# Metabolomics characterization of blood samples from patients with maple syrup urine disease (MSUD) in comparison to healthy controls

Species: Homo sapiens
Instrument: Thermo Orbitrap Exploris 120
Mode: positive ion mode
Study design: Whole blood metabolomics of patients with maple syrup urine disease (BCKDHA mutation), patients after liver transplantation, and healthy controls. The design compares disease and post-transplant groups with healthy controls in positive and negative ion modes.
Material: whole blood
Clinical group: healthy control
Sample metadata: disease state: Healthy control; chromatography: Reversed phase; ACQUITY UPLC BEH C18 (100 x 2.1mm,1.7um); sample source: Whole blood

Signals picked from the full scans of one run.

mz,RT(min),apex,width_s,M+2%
608.3198,1.67,1.4e6,4,-
186.1125,1.67,1.3e6,3,-
534.2483,1.67,1.2e6,4,-
634.3009,1.67,9.5e5,3,-
449.2145,1.67,7.5e5,4,-
567.2762,1.67,6.8e5,5,-
624.3147,1.67,6.5e5,3,-
636.3170,1.67,5.7e5,2,-
690.2904,1.67,5.4e5,3,-
590.2733,1.67,5.3e5,4,-
183.1016,1.67,5.1e5,8,-
290.1598,1.67,4.0e5,4,-
905.2370,1.67,9.7e5,2,-
932.9416,1.67,8.2e5,5,-
474.6759,1.67,5.9e5,3,-
546.2477,1.67,4.2e5,4,-
610.2632,1.67,3.2e5,5,-
244.1908,1.68,9.4e5,2,-
932.8835,1.68,4.6e5,5,-
319.1286,1.68,3.1e5,2,-
401.1892,1.68,1.4e6,3,-
500.2063,1.68,6.1e5,3,-
569.3283,1.68,5.7e5,4,-
486.2266,1.68,5.1e5,2,-
574.2783,1.68,4.9e5,7,-
310.2013,1.68,4.6e5,2,-
129.0548,1.68,4.2e5,3,-
572.2633,1.68,4.1e5,5,-
457.2410,1.68,4.0e5,3,-
367.2381,1.68,3.9e5,2,-
558.2480,1.68,3.2e5,5,-
135.0806,1.69,9.5e5,3,-
592.3245,1.69,9.3e5,7,-
660.3173,1.69,9.2e5,4,-
464.2424,1.69,8.2e5,2,-
596.3205,1.69,7.6e5,5,-
594.3408,1.69,7.1e5,6,-
474.2268,1.69,6.3e5,4,-
422.2127,1.69,6.2e5,3,-
690.3275,1.69,6.0e5,5,-
288.2169,1.69,5.5e5,2,-
385.2199,1.69,5.4e5,3,-
273.1670,1.69,4.8e5,2,-
553.2972,1.69,4.4e5,6,-
337.1048,1.69,4.4e5,3,-
590.3085,1.69,4.0e5,5,-
220.0968,1.69,2.4e5,2,-
594.3044,1.69,1.1e6,5,-
476.2424,1.69,9.6e5,3,-
620.3221,1.69,8.1e5,3,-
172.1332,1.69,5.2e5,2,-
169.0859,1.69,5.2e5,8,-
402.1978,1.69,4.6e5,2,-
391.1501,1.69,3.6e5,3,-
632.2850,1.69,3.6e5,2,-
342.1676,1.69,3.4e5,2,-
475.1778,1.69,3.0e5,2,-
181.1223,1.69,3.0e5,10,-
241.1072,1.69,2.7e5,5,-
384.2147,1.70,6.7e5,2,-
688.3113,1.70,4.3e5,5,-
243.1227,1.70,3.7e5,5,-
278.1751,1.70,3.6e5,2,-
606.3043,1.70,2.3e5,2,-
301.1183,1.70,8.5e5,4,-
251.1853,1.70,4.7e5,3,-
260.1493,1.70,4.3e5,3,-
463.2302,1.70,3.6e5,4,-
182.0812,1.70,3.4e5,3,-
933.0004,1.70,3.2e5,4,-
552.2938,1.70,1.4e6,6,-
433.2196,1.70,8.6e5,5,-
333.1444,1.70,6.6e5,4,-
314.2325,1.70,6.0e5,3,-
566.3091,1.70,4.2e5,6,-
225.1122,1.70,4.1e5,5,-
255.1229,1.70,4.0e5,5,-
316.1754,1.70,3.5e5,7,-
458.3477,1.70,2.5e5,2,-
580.3252,1.71,5.4e5,5,-
425.2149,1.71,4.6e5,9,-
456.3321,1.71,4.3e5,4,-
209.1172,1.71,3.8e5,8,-
461.1261,1.71,3.2e5,2,-
288.1805,1.71,3.2e5,6,-
478.2577,1.71,3.2e5,2,-
602.3109,1.71,3.1e5,4,-
457.2199,1.71,2.7e5,4,-
272.1493,1.71,2.6e5,4,-
177.0910,1.71,2.2e5,9,-
409.2198,1.71,1.5e6,5,-
441.2460,1.71,1.4e6,4,-
548.2624,1.71,7.9e5,6,-
431.2040,1.71,7.2e5,5,-
240.0867,1.71,5.5e5,3,-
550.3139,1.71,5.2e5,4,-
426.2484,1.71,4.5e5,6,-
242.1023,1.71,3.7e5,3,-
281.1387,1.71,3.5e5,8,-
488.2417,1.71,2.5e5,2,-
616.2904,1.71,2.4e5,3,-
309.1305,1.71,2.2e5,2,-
302.1597,1.71,2.1e5,4,-
672.3166,1.72,9.3e5,4,-
251.1026,1.72,8.2e5,3,-
227.1278,1.72,6.5e5,9,-
404.2643,1.72,6.3e5,5,-
435.2352,1.72,6.1e5,5,-
407.2042,1.72,5.9e5,9,-
650.3321,1.72,4.9e5,3,-
213.1121,1.72,4.8e5,5,-
254.0594,1.72,4.8e5,3,-
428.2639,1.72,4.8e5,6,-
269.1386,1.72,4.4e5,7,-
199.1693,1.72,3.7e5,4,-
329.1594,1.72,3.4e5,8,-
331.1902,1.72,3.1e5,7,-
615.1803,1.72,2.9e5,2,-
447.1779,1.72,2.7e5,3,-
425.2519,1.72,2.7e5,8,-
526.2582,1.72,2.6e5,3,-
360.2017,1.72,2.6e5,7,-
577.2977,1.72,2.5e5,7,-
385.2583,1.72,2.4e5,15,-
419.2641,1.72,2.4e5,4,-
332.1705,1.72,2.4e5,3,-
334.1860,1.72,2.1e5,2,-
594.2681,1.72,1.7e5,2,-
578.3093,1.72,9.4e5,8,-
551.2814,1.72,7.7e5,7,-
274.1649,1.72,7.7e5,3,-
933.0596,1.72,4.2e5,2,-
389.1938,1.72,3.0e5,12,-
328.2483,1.72,2.9e5,2,-
463.3296,1.72,2.9e5,2,-
304.1755,1.72,2.4e5,5,-
544.2687,1.72,2.2e5,3,-
642.3057,1.72,2.2e5,2,-
98.0138,1.72,2.1e5,1,-
355.1751,1.72,1.9e5,3,-
316.2482,1.73,7.9e5,3,-
346.0094,1.73,6.6e5,14,-
387.2378,1.73,4.9e5,4,-
648.3165,1.73,4.7e5,3,-
257.1385,1.73,3.4e5,4,-
165.0910,1.73,3.1e5,5,-
251.1281,1.73,2.6e5,14,-
271.1542,1.73,2.6e5,7,-
576.2937,1.73,6.3e5,7,-
309.2272,1.73,4.1e5,3,-
345.2271,1.73,3.9e5,4,-
881.2793,1.73,3.2e5,2,-
425.1938,1.73,3.0e5,4,-
291.1954,1.73,3.0e5,10,-
83.0605,1.73,2.4e5,11,-
176.0706,1.73,2.3e5,3,-
337.1628,1.73,2.0e5,5,-
632.3214,1.74,1.1e6,5,-
367.2103,1.74,8.1e5,7,-
349.2009,1.74,5.6e5,10,-
674.3330,1.74,4.7e5,4,-
933.1197,1.74,3.5e5,2,-
195.1016,1.74,3.2e5,9,-
193.1223,1.74,3.2e5,10,-
174.0122,1.74,3.1e5,6,-
932.8234,1.74,3.0e5,3,-
197.1172,1.74,2.8e5,9,-
171.1016,1.74,2.3e5,9,-
413.2533,1.74,2.3e5,6,-
418.2436,1.74,2.0e5,8,-
302.1962,1.74,4.1e5,6,-
399.2377,1.74,4.0e5,9,-
109.1014,1.74,3.8e5,4,-
342.2639,1.74,3.7e5,3,-
554.3466,1.74,3.3e5,5,-
365.1951,1.74,3.2e5,9,-
167.1067,1.74,3.0e5,9,-
141.0911,1.74,3.0e5,8,-
332.2068,1.74,2.9e5,6,-
330.1912,1.74,2.5e5,7,-
381.1894,1.74,2.4e5,6,-
207.1590,1.74,1.8e5,3,-
439.2302,1.75,1.4e6,5,-
604.3266,1.75,1.2e6,4,-
180.0655,1.75,7.0e5,3,-
437.2509,1.75,5.6e5,5,-
402.2486,1.75,5.2e5,7,-
512.2985,1.75,4.5e5,7,-
430.2799,1.75,3.7e5,11,-
455.2042,1.75,3.5e5,6,-
574.3121,1.75,3.0e5,4,-
155.1067,1.75,2.4e5,14,-
205.1223,1.75,2.4e5,9,-
311.1484,1.75,2.1e5,5,-
163.1329,1.75,2.1e5,2,-
390.2850,1.75,2.0e5,6,-
309.1695,1.75,2.0e5,6,-
295.1539,1.75,1.9e5,5,-
191.1066,1.75,1.9e5,5,-
333.2060,1.75,1.3e6,9,-
235.0925,1.75,9.9e5,11,-
434.2748,1.75,8.7e5,5,-
274.2741,1.75,7.9e5,3,-
352.2197,1.75,4.6e5,7,-
432.2955,1.75,4.5e5,4,-
327.2166,1.75,4.2e5,7,-
359.2210,1.75,4.2e5,21,-
283.1541,1.75,3.8e5,9,-
606.3428,1.75,3.7e5,4,-
255.1128,1.75,3.5e5,7,-
933.2949,1.75,3.4e5,2,-
127.1119,1.75,2.8e5,6,-
536.2990,1.75,2.6e5,7,-
415.2690,1.75,2.5e5,4,-
331.1288,1.75,2.4e5,3,-
249.1486,1.75,2.4e5,9,-
465.3457,1.75,2.2e5,2,-
558.2819,1.75,2.1e5,5,-
346.1861,1.75,2.1e5,5,-
423.1777,1.75,2.0e5,5,-
247.1329,1.75,2.0e5,5,-
279.1594,1.75,1.9e5,5,-
446.2748,1.75,1.6e5,11,-
494.1925,1.75,1.5e5,1,-
510.2829,1.75,9.4e5,4,-
118.0865,1.75,7.0e5,24,-
336.2250,1.75,4.9e5,6,-
267.1592,1.75,4.6e5,10,-
288.2897,1.75,4.5e5,3,-
223.1329,1.75,4.0e5,11,-
357.2060,1.75,4.0e5,9,-
532.2671,1.75,3.7e5,7,-
156.9907,1.75,3.6e5,16,-
494.2517,1.75,3.6e5,3,-
411.2375,1.75,3.5e5,7,-
318.1911,1.75,3.3e5,8,-
409.1985,1.75,3.0e5,6,-
383.2060,1.75,2.6e5,8,-
417.2482,1.75,2.5e5,5,-
216.1958,1.75,2.3e5,3,-
219.1379,1.75,2.3e5,10,-
229.1438,1.75,2.1e5,4,-
339.1801,1.75,2.0e5,7,-
307.1515,1.75,2.0e5,1,-
116.0708,1.75,1.8e5,5,-
449.1934,1.75,1.8e5,3,-
372.2017,1.75,1.4e5,2,-
226.1802,1.76,1.2e6,4,-
211.1329,1.76,4.5e5,11,-
379.2478,1.76,4.1e5,9,-
239.1279,1.76,4.1e5,8,-
241.1435,1.76,3.6e5,8,-
384.2462,1.76,3.2e5,7,-
346.2224,1.76,3.2e5,8,-
285.1697,1.76,3.0e5,6,-
265.1437,1.76,2.7e5,8,-
432.2590,1.76,2.7e5,9,-
376.2328,1.76,2.6e5,10,-
320.2068,1.76,2.4e5,5,-
286.1649,1.76,2.3e5,5,-
462.3062,1.76,2.3e5,6,-
413.1933,1.76,2.2e5,5,-
98.0137,1.76,1.9e5,1,-
314.1962,1.76,1.9e5,4,-
395.2053,1.76,1.7e5,6,-
415.2326,1.76,1.7e5,4,-
342.1911,1.76,1.4e5,3,-
442.3527,1.76,6.9e5,3,-
381.2271,1.76,5.9e5,11,-
438.3215,1.76,5.9e5,3,-
377.2316,1.76,5.2e5,11,-
395.2422,1.76,4.7e5,7,-
183.0781,1.76,3.8e5,3,-
251.1643,1.76,3.4e5,13,-
213.1485,1.76,3.3e5,9,-
179.1066,1.76,3.3e5,9,-
334.2094,1.76,2.8e5,8,-
269.1748,1.76,2.8e5,12,-
297.1698,1.76,2.6e5,9,-
374.2173,1.76,2.4e5,8,-
316.2118,1.76,2.4e5,6,-
458.2750,1.76,2.1e5,9,-
371.2425,1.76,2.0e5,6,-
353.1953,1.76,2.0e5,5,-
348.2744,1.77,1.2e6,4,-
244.1907,1.77,1.2e6,4,-
614.1817,1.77,7.4e5,3,-
68.4645,1.77,5.6e5,3,-
110.5219,1.77,5.5e5,4,-
344.2795,1.77,3.7e5,3,-
397.2584,1.77,3.0e5,6,-
344.2068,1.77,2.9e5,9,-
230.2478,1.77,2.6e5,3,-
139.1118,1.77,2.3e5,5,-
185.1171,1.77,2.2e5,4,-
408.2375,1.77,2.1e5,4,-
112.5196,1.77,1.9e5,8,-
266.1725,1.77,1.9e5,2,-
351.1783,1.77,1.8e5,1,-
68.5760,1.77,1.7e5,2,-
173.1172,1.77,1.7e5,2,-
391.2092,1.77,1.5e6,6,-
363.2166,1.77,4.8e5,9,-
347.1601,1.77,3.4e5,4,-
255.1592,1.77,3.3e5,13,-
579.3130,1.77,3.0e5,7,-
177.1274,1.77,2.3e5,8,-
341.1959,1.77,2.3e5,8,-
369.2271,1.78,1.0e6,8,-
195.1379,1.78,5.1e5,9,-
417.2245,1.78,4.7e5,7,-
410.2537,1.78,4.0e5,9,-
512.3347,1.78,4.0e5,4,-
466.3164,1.78,3.7e5,3,-
657.2039,1.78,3.1e5,2,-
300.1805,1.78,2.7e5,8,-
328.2119,1.78,2.1e5,6,-
151.1118,1.78,2.0e5,10,-
348.2381,1.78,1.9e5,5,-
370.2951,1.78,1.9e5,3,-
383.2428,1.78,1.4e6,8,-
347.2216,1.78,1.1e6,10,-
388.2693,1.78,6.2e5,6,-
387.2740,1.78,5.6e5,7,-
253.1436,1.78,5.3e5,6,-
113.0169,1.78,3.6e5,25,-
422.3113,1.78,3.6e5,3,-
615.1852,1.78,2.9e5,3,-
356.2795,1.78,2.7e5,3,-
329.2109,1.78,2.3e5,3,-
400.2329,1.78,2.2e5,10,-
408.1865,1.78,1.9e5,4,-
355.2478,1.78,1.8e5,4,-
233.1536,1.78,1.7e5,7,-
379.1726,1.78,1.6e5,3,-
386.2537,1.79,1.3e6,6,-
412.2694,1.79,4.3e5,11,-
343.2115,1.79,3.9e5,10,-
179.1430,1.79,3.0e5,15,-
588.3314,1.79,3.0e5,4,-
239.1643,1.79,2.9e5,10,-
358.2224,1.79,2.8e5,9,-
325.2010,1.79,2.6e5,11,-
386.2174,1.79,2.1e5,4,-
438.2850,1.79,2.0e5,8,-
165.1274,1.79,2.0e5,4,-
327.1803,1.79,1.9e5,8,-
576.3123,1.79,1.8e5,3,-
317.2111,1.79,7.8e5,15,-
311.2217,1.79,7.7e5,11,-
414.2850,1.79,7.4e5,8,-
132.1020,1.79,7.3e5,17,-
346.2587,1.79,4.2e5,5,-
237.1486,1.79,3.4e5,11,-
576.3295,1.79,3.1e5,8,-
362.2174,1.79,2.1e5,4,-
258.1700,1.79,1.9e5,3,-
245.2111,1.79,1.8e5,3,-
390.2485,1.79,1.8e5,9,-
405.1881,1.79,1.8e5,8,-
375.1551,1.79,1.6e5,3,-
416.2278,1.79,1.6e5,4,-
302.3053,1.79,1.5e5,2,-
420.2593,1.79,1.5e5,9,-
158.9861,1.79,1.3e5,3,-
401.2533,1.79,1.5e6,5,-
446.3113,1.79,1.4e6,5,-
560.2985,1.79,3.9e5,8,-
350.2541,1.79,3.9e5,4,-
99.0137,1.79,3.1e5,8,-
225.1485,1.79,2.6e5,11,-
397.2219,1.79,2.3e5,10,-
323.1853,1.79,1.9e5,7,-
421.2557,1.79,1.9e5,5,-
215.1642,1.79,1.7e5,2,-
430.2434,1.79,1.6e5,4,-
110.5219,1.80,8.6e5,2,-
407.1830,1.80,5.9e5,8,-
447.2350,1.80,4.6e5,7,-
442.2799,1.80,3.4e5,10,-
227.1642,1.80,3.2e5,5,-
197.1536,1.80,2.9e5,6,-
388.2330,1.80,2.6e5,8,-
275.2006,1.80,2.5e5,13,-
334.1861,1.80,2.2e5,2,-
243.1591,1.80,1.7e5,3,-
337.2373,1.80,5.8e5,8,-
304.2999,1.80,5.6e5,6,-
319.2267,1.80,5.1e5,14,-
416.3005,1.80,2.4e5,11,-
227.2005,1.80,2.3e5,4,-
299.1854,1.80,2.3e5,5,-
257.0573,1.80,2.2e5,4,-
431.1830,1.80,2.1e5,8,-
294.2144,1.80,2.1e5,2,-
274.0839,1.80,1.9e5,3,-
440.2642,1.80,1.8e5,8,-
363.1775,1.80,1.6e5,4,-
479.2256,1.80,1.6e5,2,-
435.2141,1.80,1.6e5,5,-
